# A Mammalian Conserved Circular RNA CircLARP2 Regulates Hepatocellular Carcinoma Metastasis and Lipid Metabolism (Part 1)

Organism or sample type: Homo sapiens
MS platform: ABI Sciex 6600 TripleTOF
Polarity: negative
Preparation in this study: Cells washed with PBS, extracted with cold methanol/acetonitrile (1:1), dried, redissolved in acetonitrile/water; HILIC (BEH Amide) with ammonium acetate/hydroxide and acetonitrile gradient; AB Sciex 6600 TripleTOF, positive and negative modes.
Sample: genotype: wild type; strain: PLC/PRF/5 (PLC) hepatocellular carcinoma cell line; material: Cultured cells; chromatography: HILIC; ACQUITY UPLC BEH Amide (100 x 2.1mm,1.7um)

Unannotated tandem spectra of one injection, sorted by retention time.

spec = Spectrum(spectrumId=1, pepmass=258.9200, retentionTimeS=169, peaks=[(74.0257,999),(181.1349,491),(41.9980,368),(42.9983,368),(214.9082,245),(79.9587,123),(97.0370,123),(112.1105,123),(159.0334,123),(169.1242,123)])

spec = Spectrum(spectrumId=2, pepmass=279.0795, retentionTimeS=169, peaks=[(110.0269,999),(42.0017,278),(111.0181,221),(82.0313,161),(43.0001,121),(200.0565,121),(117.0222,81),(140.0307,81),(147.0451,81),(152.0400,81)])

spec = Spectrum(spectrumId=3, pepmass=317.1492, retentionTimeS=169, peaks=[(158.0568,999),(41.9998,400),(110.0225,400),(114.0905,400),(130.0811,400),(142.0682,400),(142.0900,400),(255.1520,400),(111.0196,200),(116.9265,200)])

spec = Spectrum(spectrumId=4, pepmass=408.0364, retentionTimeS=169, peaks=[(88.0374,999),(116.9235,999),(134.0501,999),(158.0621,999),(255.1430,999),(255.1565,999),(371.9505,999)])

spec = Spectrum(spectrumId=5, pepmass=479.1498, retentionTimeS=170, peaks=[(344.1002,999),(283.2695,185),(479.1482,185),(134.0485,139),(254.2192,92),(255.2328,92),(281.2511,92),(282.2535,92),(283.2482,92),(345.0887,92)])

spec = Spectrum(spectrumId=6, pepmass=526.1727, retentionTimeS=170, peaks=[(281.2464,999),(391.1147,247),(134.0485,185),(301.2231,185),(506.2873,185),(259.0792,123),(506.3316,123),(526.1793,123),(196.0324,62),(282.2464,62)])

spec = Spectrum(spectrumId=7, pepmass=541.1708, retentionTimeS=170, peaks=[(134.0469,999),(541.1758,503),(271.0637,499),(406.1174,472),(281.2511,53),(135.0476,36),(272.0640,36),(301.2085,36),(405.1241,36),(407.1204,36)])

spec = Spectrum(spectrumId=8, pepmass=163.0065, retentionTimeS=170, peaks=[(76.9716,999),(93.0346,666),(118.9852,666),(60.9751,333),(78.9855,333),(127.8996,333),(145.0042,333),(147.0315,333),(147.0417,333)])

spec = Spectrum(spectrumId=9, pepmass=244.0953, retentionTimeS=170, peaks=[(63.9421,999),(123.0145,999)])

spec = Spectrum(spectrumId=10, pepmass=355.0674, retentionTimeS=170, peaks=[(163.0060,999),(147.0468,524),(207.0123,512),(42.9992,129),(259.0837,129),(144.9974,96),(160.9886,96),(94.9801,64),(129.0335,64),(336.9850,64)])

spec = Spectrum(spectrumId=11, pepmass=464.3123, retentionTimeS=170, peaks=[(464.3075,999),(204.0651,327),(78.9605,218),(196.0364,218),(224.0673,218),(239.2367,218),(142.9657,109),(207.0103,109),(251.2059,109),(316.2581,109)])

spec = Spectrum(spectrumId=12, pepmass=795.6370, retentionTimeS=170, peaks=[(687.5334,999),(795.6280,868),(92.9303,132),(688.5580,88),(685.5306,87),(745.5433,62),(737.5425,47),(745.5779,47),(744.5692,31),(687.4745,30)])

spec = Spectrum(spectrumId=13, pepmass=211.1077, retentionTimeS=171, peaks=[(130.0843,999),(92.9249,500),(78.9580,250)])

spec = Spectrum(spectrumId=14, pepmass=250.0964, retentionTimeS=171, peaks=[(128.0426,999),(146.0517,694),(250.0980,688),(42.0026,424),(130.0571,254),(42.0062,170),(71.0152,170),(84.0132,85),(86.0227,85),(89.0224,85)])

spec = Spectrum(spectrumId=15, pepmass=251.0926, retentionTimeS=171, peaks=[(129.0367,999),(147.0451,652),(43.0001,345),(251.0923,216),(131.0541,97),(61.0113,66),(99.0265,66),(85.0312,53),(233.0827,53),(59.0182,40)])

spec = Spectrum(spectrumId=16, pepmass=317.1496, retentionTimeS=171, peaks=[(134.0485,999),(158.0568,999),(255.1453,999),(142.0616,666),(142.0867,666),(158.0674,666),(74.0281,333),(97.0412,333),(99.0544,333),(111.0551,333)])

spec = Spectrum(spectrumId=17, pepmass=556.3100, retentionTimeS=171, peaks=[(281.2511,999),(506.3189,629),(327.2240,249),(152.9962,186),(328.2288,186),(224.0631,124),(329.2325,124),(266.8031,62),(283.2293,62),(284.2068,62)])

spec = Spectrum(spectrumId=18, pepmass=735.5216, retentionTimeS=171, peaks=[(685.5232,999),(686.5242,230),(506.3221,41),(685.4570,40),(661.5219,21),(662.5197,21),(683.3800,21),(686.5574,21),(689.3547,21)])

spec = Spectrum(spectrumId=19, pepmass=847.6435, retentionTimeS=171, peaks=[(689.5502,999),(687.5444,766),(797.6387,488),(795.6201,138),(797.5990,137),(685.5121,83),(685.5526,83),(795.6716,83),(687.3787,56),(688.5286,56)])

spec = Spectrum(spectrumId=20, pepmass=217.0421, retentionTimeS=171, peaks=[(42.9983,999),(59.0118,999),(62.9616,500)])

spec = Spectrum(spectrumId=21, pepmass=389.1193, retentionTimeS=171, peaks=[(370.9460,999),(147.0435,500),(59.0107,250),(111.0256,250),(129.0368,250),(184.0533,250),(204.0613,250),(242.9262,250),(258.9166,250),(288.0646,250)])

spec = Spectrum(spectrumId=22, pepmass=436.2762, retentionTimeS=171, peaks=[(196.0385,999),(436.2713,999),(98.0265,666),(237.2199,666),(239.2369,666),(78.9605,333),(98.0335,333),(134.0453,333),(140.0042,333),(140.9735,333)])

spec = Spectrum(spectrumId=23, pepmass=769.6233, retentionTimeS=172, peaks=[(687.5376,999),(688.5475,45),(168.0443,27),(685.3692,18)])

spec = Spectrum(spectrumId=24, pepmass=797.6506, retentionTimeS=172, peaks=[(687.5413,999),(769.6107,667),(92.9290,239),(94.9254,191),(687.5855,188),(688.5291,144),(745.5439,144),(770.6089,144),(688.5733,48),(745.5171,48)])

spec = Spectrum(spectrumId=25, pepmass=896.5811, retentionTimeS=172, peaks=[(797.6353,999),(896.5752,738),(687.5413,221),(687.5155,133),(798.6595,133),(745.5593,88),(769.6029,88),(798.6158,88),(860.5795,88),(860.6166,88)])

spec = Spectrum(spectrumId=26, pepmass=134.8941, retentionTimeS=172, peaks=[(99.9277,999),(134.8959,166),(97.9333,46)])

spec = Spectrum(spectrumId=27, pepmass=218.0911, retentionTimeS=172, peaks=[(131.0606,999),(143.0599,999),(74.0246,666),(131.0349,666),(86.0228,333)])

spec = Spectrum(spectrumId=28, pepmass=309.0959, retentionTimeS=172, peaks=[(74.0270,999),(195.1463,999),(96.9624,666),(167.1511,666),(223.0674,666),(224.0759,666),(227.1425,666),(71.0117,333),(91.0531,333),(96.9527,333)])

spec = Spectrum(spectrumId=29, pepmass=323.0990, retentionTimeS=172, peaks=[(46.9947,999),(127.0873,999),(41.9981,500),(42.9983,500),(74.0246,500),(78.9568,500),(96.9638,500),(129.0352,500),(187.0353,500),(191.0596,500)])

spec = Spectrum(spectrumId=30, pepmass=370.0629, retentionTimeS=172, peaks=[(134.0486,999),(308.0634,999),(334.0511,999)])
